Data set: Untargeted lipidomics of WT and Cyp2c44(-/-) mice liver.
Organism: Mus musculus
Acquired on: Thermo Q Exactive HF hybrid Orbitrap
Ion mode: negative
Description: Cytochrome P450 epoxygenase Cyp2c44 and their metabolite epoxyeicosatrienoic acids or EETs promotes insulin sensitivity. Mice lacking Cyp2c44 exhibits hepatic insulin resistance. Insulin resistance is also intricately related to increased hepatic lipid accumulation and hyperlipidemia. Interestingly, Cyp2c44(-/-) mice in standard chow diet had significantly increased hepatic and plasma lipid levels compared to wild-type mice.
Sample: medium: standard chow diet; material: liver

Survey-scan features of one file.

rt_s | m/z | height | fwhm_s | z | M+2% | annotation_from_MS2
23 | 283.2643 | 3.8e6 | 20 | 1 | 2 |
23 | 282.2521 | 1.7e6 | 20 | 1 | - |
23 | 280.2363 | 1.4e6 | 20 | - | - |
26 | 255.2330 | 1.7e7 | 20 | 1 | 2 |
26 | 281.2488 | 8.9e6 | 20 | - | - |
26 | 279.2333 | 7.9e6 | 20 | - | - |
26 | 286.2152 | 2.3e6 | 18 | - | - |
26 | 221.1185 | 2.2e6 | 19 | 1 | - | C13H17O3-
26 | 223.1341 | 2.2e6 | 19 | 1 | - |
26 | 301.2389 | 1.9e6 | 20 | - | - | C17H33O4-
26 | 253.2176 | 1.8e6 | 20 | 1 | 7 | C16H29O2-
26 | 269.2123 | 1.6e6 | 19 | 1 | - | C16H29O3-
26 | 297.2440 | 1.5e6 | 19 | - | - | C18H33O3-
26 | 209.1185 | 1.5e6 | 19 | 1 | - |
30 | 212.0752 | 2.5e6 | 18 | 1 | 5 |
79 | 316.9484 | 3.3e7 | 8 | 1 | 2 |
79 | 248.9606 | 2.8e7 | 8 | 1 | 2 |
79 | 384.9359 | 2.5e7 | 8 | 1 | 3 |
79 | 452.9232 | 2.0e7 | 8 | 1 | 3 |
79 | 520.9105 | 1.6e7 | 8 | 1 | 3 |
79 | 588.8975 | 1.3e7 | 8 | 1 | 4 |
79 | 656.8851 | 8.2e6 | 8 | 1 | 5 |
79 | 724.8731 | 5.7e6 | 8 | 1 | 6 |
79 | 306.9198 | 5.2e6 | 8 | 1 | 32 |
79 | 442.8944 | 4.7e6 | 8 | 1 | 29 |
79 | 374.9071 | 4.6e6 | 8 | 1 | 32 |
79 | 468.8969 | 4.3e6 | 8 | 1 | 8 |
79 | 792.8608 | 4.2e6 | 7 | 1 | 4 |
79 | 510.8816 | 4.0e6 | 8 | 1 | 33 |
79 | 536.8845 | 3.9e6 | 8 | 1 | 9 |
79 | 578.8688 | 3.7e6 | 8 | 1 | 32 |
79 | 400.9096 | 3.7e6 | 8 | 1 | 7 |
79 | 604.8716 | 3.5e6 | 8 | 1 | 10 |
79 | 332.9226 | 3.3e6 | 9 | 1 | 7 |
79 | 238.9319 | 3.2e6 | 8 | 1 | 33 |
79 | 646.8563 | 3.1e6 | 8 | 1 | 35 |
79 | 672.8592 | 2.7e6 | 8 | 1 | 9 |
79 | 714.8441 | 2.7e6 | 7 | 1 | 29 |
79 | 860.8484 | 2.3e6 | 7 | 1 | 6 |
79 | 740.8472 | 2.1e6 | 8 | 1 | 13 |
